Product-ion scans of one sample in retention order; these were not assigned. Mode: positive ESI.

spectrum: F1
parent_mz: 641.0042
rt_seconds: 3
peaks:
  - [455.9898, 0.042]
  - [540.0100, 0.052]
  - [541.0107, 0.043]
  - [582.0082, 0.071]
  - [601.9056, 0.039]
  - [602.0225, 1.000]
  - [603.0226, 0.192]
  - [604.0336, 0.039]
  - [622.0319, 0.049]
  - [640.9991, 0.109]

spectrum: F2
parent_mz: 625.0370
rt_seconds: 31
peaks:
  - [477.9888, 0.039]
  - [540.0062, 0.102]
  - [558.0154, 0.037]
  - [622.0293, 1.000]
  - [623.0320, 0.181]

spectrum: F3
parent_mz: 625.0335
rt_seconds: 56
peaks:
  - [477.9884, 0.038]
  - [540.0056, 0.104]
  - [558.0160, 0.035]
  - [622.0292, 1.000]
  - [623.0320, 0.180]

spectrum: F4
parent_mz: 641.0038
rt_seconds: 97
peaks:
  - [393.9668, 0.052]
  - [455.9910, 0.052]
  - [539.9959, 0.065]
  - [582.0132, 0.107]
  - [602.0219, 1.000]
  - [603.0215, 0.127]
  - [637.9745, 0.071]

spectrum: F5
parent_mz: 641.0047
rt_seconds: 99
peaks:
  - [455.9731, 0.060]
  - [518.0123, 0.061]
  - [538.0079, 0.061]
  - [540.0052, 0.101]
  - [582.0164, 0.110]
  - [602.0248, 1.000]
  - [603.0263, 0.227]
  - [604.0240, 0.071]
  - [622.0289, 0.078]
  - [637.9706, 0.055]
  - [641.0103, 0.144]

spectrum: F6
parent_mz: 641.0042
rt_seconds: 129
peaks:
  - [540.0018, 0.046]
  - [582.0139, 0.085]
  - [602.0237, 1.000]
  - [603.0339, 0.078]
  - [637.9850, 0.070]
  - [640.9977, 0.079]

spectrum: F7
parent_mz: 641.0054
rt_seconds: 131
peaks:
  - [540.0135, 0.055]
  - [582.0162, 0.134]
  - [602.0227, 1.000]
  - [603.0151, 0.113]
  - [622.0331, 0.113]
  - [637.9733, 0.090]
  - [641.0007, 0.088]

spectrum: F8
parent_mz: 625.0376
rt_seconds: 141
peaks:
  - [477.9883, 0.038]
  - [540.0060, 0.102]
  - [558.0161, 0.035]
  - [622.0292, 1.000]
  - [623.0317, 0.174]

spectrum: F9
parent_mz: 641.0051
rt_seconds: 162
peaks:
  - [455.9868, 0.040]
  - [518.0120, 0.058]
  - [540.0132, 0.070]
  - [582.0169, 0.069]
  - [602.0236, 1.000]
  - [603.0215, 0.143]
  - [622.0312, 0.035]
  - [640.9996, 0.108]

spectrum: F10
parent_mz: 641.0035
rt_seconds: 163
peaks:
  - [393.9666, 0.052]
  - [539.9960, 0.050]
  - [542.0081, 0.044]
  - [562.0117, 0.044]
  - [582.0146, 0.073]
  - [601.9178, 0.071]
  - [602.0210, 1.000]
  - [603.0239, 0.165]
  - [622.0231, 0.059]

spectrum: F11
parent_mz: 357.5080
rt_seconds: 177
peaks:
  - [84.9617, 0.085]
  - [164.1053, 0.126]
  - [244.1188, 0.069]
  - [271.1414, 1.000]
  - [272.1433, 0.142]

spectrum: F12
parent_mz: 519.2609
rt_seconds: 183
peaks:
  - [70.0671, 0.124]
  - [84.0821, 0.118]
  - [110.0717, 1.000]
  - [120.0806, 0.609]
  - [129.1018, 0.252]
  - [147.1135, 0.170]
  - [166.0599, 0.167]
  - [200.1052, 0.113]
  - [235.1159, 0.241]
  - [246.1797, 0.103]
  - [257.1370, 0.138]
  - [285.1344, 0.197]
  - [400.1550, 0.108]
  - [434.1909, 0.151]

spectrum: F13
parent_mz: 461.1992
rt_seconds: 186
peaks:
  - [129.1022, 0.024]
  - [459.1837, 0.103]
  - [461.1982, 1.000]

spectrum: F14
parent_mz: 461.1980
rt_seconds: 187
peaks:
  - [86.0966, 0.027]
  - [129.1003, 0.043]
  - [227.1003, 0.029]
  - [459.1837, 0.265]
  - [461.1991, 1.000]

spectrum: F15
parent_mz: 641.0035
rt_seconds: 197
peaks:
  - [84.0426, 0.064]
  - [110.0707, 0.116]
  - [185.1647, 0.070]
  - [455.9866, 0.071]
  - [520.0095, 0.057]
  - [538.0165, 0.055]
  - [540.0022, 0.066]
  - [562.0103, 0.070]
  - [582.0135, 0.141]
  - [602.0225, 1.000]
  - [603.0246, 0.155]
  - [622.0329, 0.068]
  - [637.9819, 0.068]
  - [638.2675, 0.068]

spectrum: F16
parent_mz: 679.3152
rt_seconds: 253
peaks:
  - [679.3149, 1.000]

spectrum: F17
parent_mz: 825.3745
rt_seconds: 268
peaks:
  - [110.0722, 0.068]
  - [622.0369, 0.053]
  - [825.3734, 1.000]

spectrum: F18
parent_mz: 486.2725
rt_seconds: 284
peaks:
  - [134.0565, 0.048]
  - [135.0645, 0.057]
  - [484.2556, 0.057]
  - [486.2719, 1.000]

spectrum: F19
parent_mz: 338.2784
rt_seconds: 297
peaks:
  - [167.1381, 0.047]
  - [226.1554, 0.409]
  - [227.1535, 0.083]
  - [308.9030, 0.045]
  - [338.2789, 1.000]

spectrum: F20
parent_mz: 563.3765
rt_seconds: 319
peaks:
  - [184.0725, 0.108]
  - [563.3759, 1.000]

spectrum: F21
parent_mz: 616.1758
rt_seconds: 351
peaks:
  - [331.9515, 0.074]
  - [333.9428, 0.053]
  - [393.9767, 0.073]
  - [415.9740, 0.052]
  - [455.9797, 0.048]
  - [475.9915, 0.095]
  - [477.9855, 0.179]
  - [540.0045, 0.326]
  - [557.0974, 0.053]
  - [557.1602, 0.271]
  - [558.0189, 0.180]
  - [558.1666, 0.132]
  - [614.1905, 0.082]
  - [616.1780, 1.000]

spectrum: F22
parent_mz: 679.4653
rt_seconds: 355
peaks:
  - [184.0746, 0.067]
  - [679.4616, 1.000]

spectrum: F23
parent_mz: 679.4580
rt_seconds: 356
peaks:
  - [184.0701, 0.051]
  - [679.4620, 1.000]

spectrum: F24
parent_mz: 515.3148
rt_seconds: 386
peaks:
  - [86.0971, 0.048]
  - [104.1073, 0.396]
  - [146.9810, 0.178]
  - [313.2737, 0.224]
  - [459.2484, 1.000]
  - [460.2509, 0.168]
  - [478.3277, 0.066]
  - [515.3135, 0.033]

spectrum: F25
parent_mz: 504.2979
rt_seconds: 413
peaks:
  - [102.0918, 0.078]
  - [283.2625, 1.000]
  - [284.2649, 0.206]
  - [380.3149, 0.069]
  - [504.2967, 0.249]

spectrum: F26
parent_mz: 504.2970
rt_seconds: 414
peaks:
  - [102.0917, 0.136]
  - [283.2625, 1.000]
  - [284.2648, 0.250]
  - [380.3106, 0.069]
  - [381.3215, 0.043]
  - [504.2930, 0.190]

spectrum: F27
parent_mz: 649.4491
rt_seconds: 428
peaks:
  - [184.0732, 0.162]
  - [618.1974, 0.015]
  - [634.2126, 0.013]
  - [647.1893, 0.033]
  - [647.4993, 0.014]
  - [647.7051, 0.018]
  - [649.4494, 1.000]

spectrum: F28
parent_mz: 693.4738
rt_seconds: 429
peaks:
  - [86.0978, 0.031]
  - [184.0728, 1.000]
  - [185.0730, 0.044]
  - [693.4779, 0.759]

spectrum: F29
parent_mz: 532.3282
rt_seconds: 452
peaks:
  - [102.0920, 0.123]
  - [311.2934, 1.000]
  - [312.2963, 0.183]
  - [408.3421, 0.066]
  - [532.3304, 0.364]

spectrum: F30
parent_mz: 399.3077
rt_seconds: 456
peaks:
  - [86.0962, 0.033]
  - [115.9613, 0.030]
  - [133.9735, 0.022]
  - [163.0150, 0.026]
  - [184.0724, 0.171]
  - [256.0024, 0.036]
  - [264.2664, 0.016]
  - [311.1852, 0.027]
  - [311.2936, 0.028]
  - [319.1945, 0.023]
  - [337.2055, 0.117]
  - [355.2161, 0.024]
  - [399.3083, 1.000]

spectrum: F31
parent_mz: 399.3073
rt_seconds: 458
peaks:
  - [115.9642, 0.064]
  - [125.0022, 0.091]
  - [163.0158, 0.071]
  - [184.0728, 0.539]
  - [256.0030, 0.088]
  - [264.2676, 0.090]
  - [311.1906, 0.061]
  - [311.2906, 0.150]
  - [312.3050, 0.068]
  - [319.1994, 0.063]
  - [337.2029, 0.297]
  - [399.3072, 1.000]

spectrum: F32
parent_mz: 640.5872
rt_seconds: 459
peaks:
  - [184.0709, 0.070]
  - [255.2335, 0.239]
  - [283.2610, 1.000]
  - [284.2650, 0.126]
  - [311.2943, 0.308]
  - [312.2985, 0.059]
  - [640.5856, 0.250]

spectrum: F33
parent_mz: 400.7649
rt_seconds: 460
peaks:
  - [86.0976, 0.084]
  - [115.9648, 0.116]
  - [124.9984, 0.123]
  - [184.0263, 0.066]
  - [184.0727, 1.000]
  - [185.0775, 0.094]
  - [256.0042, 0.104]
  - [264.2671, 0.075]
  - [265.2713, 0.052]
  - [311.2913, 0.251]
  - [319.1924, 0.091]
  - [329.2025, 0.055]
  - [337.2058, 0.334]
  - [338.2075, 0.077]

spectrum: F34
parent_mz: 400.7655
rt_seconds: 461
peaks:
  - [115.9636, 0.071]
  - [116.9720, 0.061]
  - [124.9995, 0.117]
  - [184.0733, 1.000]
  - [255.0043, 0.057]
  - [264.2674, 0.086]
  - [273.0186, 0.108]
  - [311.2924, 0.218]
  - [319.1911, 0.059]
  - [331.2151, 0.080]
  - [337.2038, 0.260]
  - [338.2123, 0.066]
  - [361.1982, 0.059]
  - [398.2474, 0.055]

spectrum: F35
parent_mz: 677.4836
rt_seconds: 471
peaks:
  - [184.0724, 0.489]
  - [185.0752, 0.025]
  - [677.4822, 1.000]

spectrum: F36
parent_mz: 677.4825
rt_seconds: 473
peaks:
  - [184.0737, 0.927]
  - [185.0750, 0.055]
  - [677.4838, 1.000]

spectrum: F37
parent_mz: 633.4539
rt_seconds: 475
peaks:
  - [90.9764, 0.051]
  - [158.9621, 0.061]
  - [184.0718, 0.134]
  - [226.9494, 0.129]
  - [567.2762, 0.055]
  - [633.4564, 1.000]

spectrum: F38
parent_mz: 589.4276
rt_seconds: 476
peaks:
  - [184.0735, 0.057]
  - [519.2650, 0.122]
  - [520.2594, 0.037]
  - [558.0154, 0.031]
  - [589.4290, 1.000]

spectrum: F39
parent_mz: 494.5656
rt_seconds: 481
peaks:
  - [184.0718, 0.128]
  - [220.9336, 0.034]
  - [441.2151, 0.069]
  - [494.5643, 1.000]

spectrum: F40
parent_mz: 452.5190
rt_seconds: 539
peaks:
  - [451.2484, 0.112]
  - [452.2509, 0.039]
  - [452.5191, 1.000]

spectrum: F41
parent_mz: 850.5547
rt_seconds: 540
peaks:
  - [146.9810, 0.352]
  - [184.0720, 0.244]
  - [577.5117, 0.152]
  - [599.5009, 0.211]
  - [600.5095, 0.135]
  - [671.5024, 0.134]
  - [723.4968, 0.288]
  - [724.4960, 0.191]
  - [782.5665, 1.000]
  - [783.5692, 0.483]
  - [784.5776, 0.138]
  - [789.4998, 0.129]
  - [795.4982, 0.163]
  - [848.5552, 0.108]

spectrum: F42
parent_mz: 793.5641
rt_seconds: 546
peaks:
  - [86.0969, 0.076]
  - [146.9814, 0.315]
  - [184.0726, 1.000]
  - [185.0757, 0.072]
  - [599.5045, 0.096]
  - [621.4866, 0.115]
  - [651.5363, 0.233]
  - [652.5383, 0.101]
  - [723.4976, 0.070]
  - [731.4958, 0.069]
  - [733.5140, 0.088]
  - [745.4785, 0.087]
  - [782.5707, 0.197]
  - [783.5671, 0.099]

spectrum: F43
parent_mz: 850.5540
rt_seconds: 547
peaks:
  - [146.9803, 0.372]
  - [184.0723, 0.128]
  - [577.5212, 0.099]
  - [599.5020, 0.126]
  - [600.5046, 0.060]
  - [671.5036, 0.056]
  - [723.4941, 0.374]
  - [724.4991, 0.181]
  - [782.5670, 1.000]
  - [783.5714, 0.511]
  - [784.5726, 0.131]
  - [789.4996, 0.063]
  - [795.4989, 0.052]
  - [848.5673, 0.086]

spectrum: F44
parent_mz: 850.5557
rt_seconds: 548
peaks:
  - [86.0976, 0.065]
  - [146.9817, 0.406]
  - [184.0716, 0.095]
  - [577.5185, 0.114]
  - [578.5204, 0.068]
  - [599.4999, 0.208]
  - [600.5023, 0.066]
  - [723.4938, 0.382]
  - [724.4971, 0.131]
  - [782.4508, 0.056]
  - [782.5679, 1.000]
  - [783.5704, 0.495]
  - [784.5767, 0.113]
  - [848.5655, 0.063]

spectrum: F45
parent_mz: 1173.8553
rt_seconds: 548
peaks:
  - [146.9811, 0.288]
  - [184.0727, 0.868]
  - [599.5012, 0.109]
  - [621.4873, 0.197]
  - [723.4958, 0.226]
  - [745.4799, 0.249]
  - [756.5499, 0.264]
  - [760.5851, 0.128]
  - [782.5682, 1.000]
  - [783.5735, 0.543]
  - [784.5787, 0.152]
  - [804.5532, 0.968]
  - [805.5551, 0.427]
  - [806.5607, 0.138]

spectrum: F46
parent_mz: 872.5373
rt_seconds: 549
peaks:
  - [86.0968, 0.060]
  - [146.9804, 0.233]
  - [184.0719, 0.096]
  - [599.4961, 0.047]
  - [621.4834, 0.382]
  - [622.4882, 0.186]
  - [623.4847, 0.043]
  - [745.4803, 0.326]
  - [746.4810, 0.166]
  - [747.4805, 0.055]
  - [804.5535, 1.000]
  - [805.5577, 0.559]
  - [806.5639, 0.124]
  - [808.5837, 0.034]

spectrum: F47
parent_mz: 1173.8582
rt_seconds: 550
peaks:
  - [146.9814, 0.267]
  - [184.0724, 0.882]
  - [599.5021, 0.121]
  - [621.4860, 0.162]
  - [723.4926, 0.218]
  - [745.4797, 0.217]
  - [756.5530, 0.179]
  - [760.5835, 0.108]
  - [782.5687, 1.000]
  - [783.5723, 0.397]
  - [784.5773, 0.100]
  - [804.5529, 0.726]
  - [805.5557, 0.381]
  - [806.5594, 0.125]

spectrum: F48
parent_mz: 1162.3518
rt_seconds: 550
peaks:
  - [146.9810, 0.222]
  - [184.0725, 0.924]
  - [599.4993, 0.154]
  - [621.4861, 0.122]
  - [723.4943, 0.193]
  - [745.4807, 0.175]
  - [756.5502, 0.272]
  - [757.5585, 0.125]
  - [760.5906, 0.199]
  - [782.5671, 1.000]
  - [783.5718, 0.500]
  - [784.5769, 0.133]
  - [804.5541, 0.472]
  - [805.5540, 0.235]

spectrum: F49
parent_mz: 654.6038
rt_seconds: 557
peaks:
  - [184.0763, 0.041]
  - [255.2330, 0.038]
  - [256.2335, 0.031]
  - [269.2461, 0.561]
  - [270.2477, 0.056]
  - [283.2112, 0.039]
  - [283.2622, 1.000]
  - [284.2655, 0.156]
  - [297.2768, 0.665]
  - [298.2846, 0.171]
  - [311.2932, 0.424]
  - [312.2960, 0.125]
  - [652.5809, 0.031]
  - [654.6013, 0.580]

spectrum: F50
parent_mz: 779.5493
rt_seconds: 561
peaks:
  - [86.0970, 0.045]
  - [146.9811, 0.376]
  - [184.0725, 1.000]
  - [185.0751, 0.041]
  - [577.5196, 0.141]
  - [578.5234, 0.039]
  - [599.5012, 0.236]
  - [600.5048, 0.065]
  - [723.4937, 0.272]
  - [724.4982, 0.077]

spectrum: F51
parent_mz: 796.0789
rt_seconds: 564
peaks:
  - [146.9816, 0.532]
  - [184.0723, 1.000]
  - [577.5186, 0.059]
  - [599.5045, 0.134]
  - [621.4832, 0.110]
  - [651.5353, 0.116]
  - [652.5427, 0.116]
  - [653.5481, 0.102]
  - [723.4946, 0.113]
  - [733.5190, 0.063]
  - [734.5163, 0.057]
  - [745.4750, 0.086]
  - [782.5696, 0.181]
  - [783.5690, 0.073]

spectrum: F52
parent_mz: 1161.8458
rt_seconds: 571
peaks:
  - [146.9813, 0.299]
  - [184.0724, 0.479]
  - [597.4874, 0.140]
  - [599.5004, 0.119]
  - [721.4775, 0.279]
  - [722.4808, 0.104]
  - [723.4914, 0.239]
  - [724.4965, 0.098]
  - [780.5519, 0.999]
  - [781.5544, 0.472]
  - [782.5667, 1.000]
  - [783.5707, 0.403]
  - [784.5754, 0.106]
  - [808.5873, 0.124]

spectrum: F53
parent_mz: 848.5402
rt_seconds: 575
peaks:
  - [86.0981, 0.059]
  - [146.9812, 0.348]
  - [184.0716, 0.056]
  - [575.5035, 0.078]
  - [597.4879, 0.175]
  - [598.4887, 0.096]
  - [599.5002, 0.129]
  - [721.4821, 0.361]
  - [722.4844, 0.125]
  - [723.4935, 0.167]
  - [780.5520, 1.000]
  - [781.5540, 0.559]
  - [782.5654, 0.547]
  - [783.5709, 0.165]

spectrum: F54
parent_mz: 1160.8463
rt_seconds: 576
peaks:
  - [146.9813, 0.228]
  - [184.0722, 0.272]
  - [575.5008, 0.061]
  - [597.4836, 0.126]
  - [599.4988, 0.053]
  - [721.4791, 0.245]
  - [722.4821, 0.098]
  - [723.4926, 0.149]
  - [758.5677, 0.056]
  - [780.5522, 1.000]
  - [781.5551, 0.429]
  - [782.5663, 0.556]
  - [783.5720, 0.230]
  - [784.5808, 0.055]

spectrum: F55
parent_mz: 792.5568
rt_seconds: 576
peaks:
  - [146.9810, 0.393]
  - [164.0076, 0.058]
  - [184.0725, 1.000]
  - [185.0761, 0.141]
  - [186.0767, 0.071]
  - [649.5154, 0.073]
  - [651.5374, 0.062]
  - [721.4774, 0.080]
  - [733.5186, 0.085]
  - [747.4934, 0.062]
  - [780.5499, 0.173]
  - [781.5554, 0.075]
  - [782.5670, 0.079]
  - [790.5504, 0.102]

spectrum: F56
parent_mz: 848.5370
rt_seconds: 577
peaks:
  - [86.0970, 0.069]
  - [146.9808, 0.460]
  - [184.0707, 0.072]
  - [575.5016, 0.102]
  - [597.4851, 0.255]
  - [598.4907, 0.100]
  - [599.5005, 0.121]
  - [721.4771, 0.347]
  - [722.4796, 0.125]
  - [723.4921, 0.182]
  - [780.5520, 1.000]
  - [781.5546, 0.460]
  - [782.5661, 0.598]
  - [783.5710, 0.234]

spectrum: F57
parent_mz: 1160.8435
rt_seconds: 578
peaks:
  - [146.9816, 0.226]
  - [184.0731, 0.351]
  - [597.4870, 0.114]
  - [598.4941, 0.074]
  - [599.5035, 0.060]
  - [721.4807, 0.254]
  - [722.4833, 0.106]
  - [723.4963, 0.133]
  - [758.5677, 0.071]
  - [780.5515, 1.000]
  - [781.5546, 0.461]
  - [782.5653, 0.604]
  - [783.5690, 0.258]
  - [784.5762, 0.066]

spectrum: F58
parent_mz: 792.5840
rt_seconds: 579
peaks:
  - [146.9816, 0.378]
  - [164.0064, 0.083]
  - [184.0728, 1.000]
  - [185.0768, 0.081]
  - [597.4858, 0.100]
  - [649.5169, 0.145]
  - [650.5153, 0.066]
  - [721.4797, 0.072]
  - [747.4901, 0.081]
  - [780.5526, 0.130]
  - [781.5556, 0.078]
  - [782.5612, 0.090]
  - [790.5436, 0.140]
  - [792.5832, 0.117]

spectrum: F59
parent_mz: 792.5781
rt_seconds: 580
peaks:
  - [146.9813, 0.439]
  - [164.0071, 0.147]
  - [184.0724, 1.000]
  - [185.0746, 0.089]
  - [627.5298, 0.087]
  - [649.5164, 0.172]
  - [721.4802, 0.100]
  - [733.5146, 0.081]
  - [747.4935, 0.148]
  - [780.5516, 0.157]
  - [781.5541, 0.124]
  - [782.5665, 0.096]
  - [790.5402, 0.181]
  - [792.5856, 0.103]

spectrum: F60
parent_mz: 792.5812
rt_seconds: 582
peaks:
  - [146.9811, 0.349]
  - [164.0078, 0.147]
  - [184.0725, 1.000]
  - [185.0762, 0.127]
  - [597.4854, 0.088]
  - [649.5181, 0.152]
  - [650.5191, 0.075]
  - [721.4794, 0.086]
  - [747.4936, 0.140]
  - [748.4963, 0.078]
  - [780.5491, 0.144]
  - [782.5615, 0.089]
  - [790.5351, 0.149]
  - [792.5902, 0.073]

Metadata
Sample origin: Mus musculus
MS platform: impact
Preparation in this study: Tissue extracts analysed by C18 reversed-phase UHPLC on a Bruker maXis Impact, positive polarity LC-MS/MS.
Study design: Untargeted metabolomics of mouse reproductive tract tissue after vaginal colonization with GBS, Candida or Trichomonas. Tissues sampled are vagina, cervix and uterus at different days post colonization.
This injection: method: C18 RP-UHPLC positive maXis Impact; material: uterus
